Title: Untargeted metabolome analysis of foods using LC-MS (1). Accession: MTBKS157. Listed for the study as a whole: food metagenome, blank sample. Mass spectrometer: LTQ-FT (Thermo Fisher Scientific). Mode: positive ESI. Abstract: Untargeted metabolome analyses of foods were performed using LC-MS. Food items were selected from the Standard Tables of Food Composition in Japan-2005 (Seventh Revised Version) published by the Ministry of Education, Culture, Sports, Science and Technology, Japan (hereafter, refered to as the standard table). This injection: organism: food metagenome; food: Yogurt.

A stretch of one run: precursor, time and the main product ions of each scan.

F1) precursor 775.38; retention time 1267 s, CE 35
<286.1379, 876> <328.0297, 280> <410.4527, 720> <452.2028, 529> <469.2619, 287> <470.0684, 680> <486.3654, 281> <488.6925, 334> <490.4715, 403> <497.2616, 474> <523.4822, 1225> <531.3112, 310> <541.3282, 6459> <543.6271, 394> <559.3421, 9999> <561.3484, 1737> <677.1506, 425> <739.2475, 4160> <757.1307, 273> <758.6972, 274>

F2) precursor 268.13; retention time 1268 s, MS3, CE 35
<212.0338, 9999> <252.3219, 388>

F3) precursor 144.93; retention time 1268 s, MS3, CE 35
<84.9900, 9999>

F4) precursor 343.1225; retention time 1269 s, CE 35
<127.0291, 240> <156.9900, 750> <180.8114, 235> <184.9322, 725> <268.8217, 204> <284.2793, 229> <324.9631, 9999> <326.9003, 1826> <331.7977, 3025>

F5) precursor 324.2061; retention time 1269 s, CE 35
<212.0650, 465> <268.1867, 9999>

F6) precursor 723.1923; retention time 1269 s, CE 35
<358.5341, 4148> <382.4978, 2453> <613.4654, 2524> <657.0223, 2049> <714.6547, 9999>

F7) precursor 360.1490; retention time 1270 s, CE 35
<194.1468, 571> <220.9352, 738> <271.2644, 257> <284.1515, 3571> <307.9175, 927> <315.0620, 1184> <320.2602, 400> <333.2876, 399> <343.8247, 9999> <353.2853, 3071>

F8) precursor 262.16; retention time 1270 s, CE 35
<84.8880, 4941> <145.0154, 9999> <185.0309, 1157> <202.9792, 914> <204.1980, 710> <216.1983, 249> <244.0856, 926> <247.1904, 286>

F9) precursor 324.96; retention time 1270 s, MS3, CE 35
<85.9579, 9999> <288.7475, 9730> <306.9173, 5903>

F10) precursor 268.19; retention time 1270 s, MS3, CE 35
<212.0750, 9999> <252.1874, 815>

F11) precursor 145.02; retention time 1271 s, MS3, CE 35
<84.8395, 9999>

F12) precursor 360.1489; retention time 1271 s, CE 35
<162.8930, 247> <281.3156, 240> <289.0897, 432> <324.9164, 2175> <342.9042, 9999> <349.1765, 381>

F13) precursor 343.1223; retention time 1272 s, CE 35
<162.9283, 613> <180.9930, 285> <185.1749, 305> <204.1513, 347> <288.7927, 592> <306.6791, 356> <324.9794, 9999> <326.1339, 223> <327.0646, 1557> <331.6530, 4763> <335.2419, 396>

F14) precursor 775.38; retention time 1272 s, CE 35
<282.2116, 370> <317.3246, 423> <339.2720, 329> <357.2656, 432> <410.4615, 297> <428.4269, 309> <430.1117, 1138> <452.1653, 288> <495.9100, 476> <513.5766, 740> <516.4884, 412> <523.3873, 349> <531.4157, 1232> <541.4072, 2898> <546.0368, 461> <559.3569, 9999> <561.2868, 1937> <656.7095, 554> <679.1218, 953> <694.3569, 583> <711.5279, 350> <739.0868, 6801>

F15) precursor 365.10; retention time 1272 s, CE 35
<185.1264, 661> <203.1999, 2018> <245.1330, 256> <246.2314, 269> <283.7535, 802> <305.1957, 9999> <306.3373, 397> <335.1511, 368> <337.3520, 405> <347.1354, 9735> <353.3199, 482> <355.8358, 724>

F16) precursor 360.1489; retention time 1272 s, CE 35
<186.9129, 973> <219.1210, 766> <259.0649, 244> <268.3323, 383> <325.7834, 1400> <343.1685, 3850> <343.9709, 9999> <351.7918, 393> <353.3558, 1036>

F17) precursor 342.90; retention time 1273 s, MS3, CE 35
<180.9712, 3271> <324.8863, 9999>

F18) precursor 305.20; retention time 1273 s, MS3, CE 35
<245.1225, 9999>

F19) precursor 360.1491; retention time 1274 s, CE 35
<288.8589, 373> <324.8251, 2336> <342.8814, 9999> <348.2965, 441> <352.3042, 252>

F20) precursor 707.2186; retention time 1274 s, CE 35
<297.2279, 369> <365.2097, 9999> <556.1317, 876> <557.6459, 829> <654.8357, 219> <672.2271, 334>

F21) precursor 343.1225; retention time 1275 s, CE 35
<162.9886, 784> <180.8008, 597> <271.2448, 1000> <305.9741, 361> <306.8181, 607> <314.8565, 361> <324.8248, 9999> <327.2933, 2070> <331.7404, 2115> <334.9364, 295>

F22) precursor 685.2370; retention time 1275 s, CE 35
<360.3848, 6108> <429.3540, 8564> <505.0049, 5419> <649.1951, 9999>

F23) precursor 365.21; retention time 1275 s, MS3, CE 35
<203.1407, 1463> <285.4568, 1510> <287.2709, 345> <305.1089, 9999> <336.4453, 802> <347.0801, 8998>

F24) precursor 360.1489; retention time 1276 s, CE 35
<288.9562, 425> <306.2374, 486> <306.8963, 694> <324.8170, 1516> <342.3322, 2551> <343.0172, 9999>

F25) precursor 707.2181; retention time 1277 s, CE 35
<305.2679, 384> <365.1663, 9999> <688.4412, 461>

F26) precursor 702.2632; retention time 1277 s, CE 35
<255.2218, 7997> <587.5435, 7992> <625.6999, 9999>

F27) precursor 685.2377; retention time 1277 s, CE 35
<341.1176, 7377> <528.5552, 9999>

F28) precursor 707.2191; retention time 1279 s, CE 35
<365.1806, 9999> <535.1165, 297> <556.3821, 304> <688.4892, 456>

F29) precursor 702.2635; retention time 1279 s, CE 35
<280.6639, 7045> <291.3712, 4143> <550.9247, 9999> <588.0148, 8964>

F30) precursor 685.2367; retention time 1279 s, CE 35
<429.6939, 9999> <509.1059, 8656>
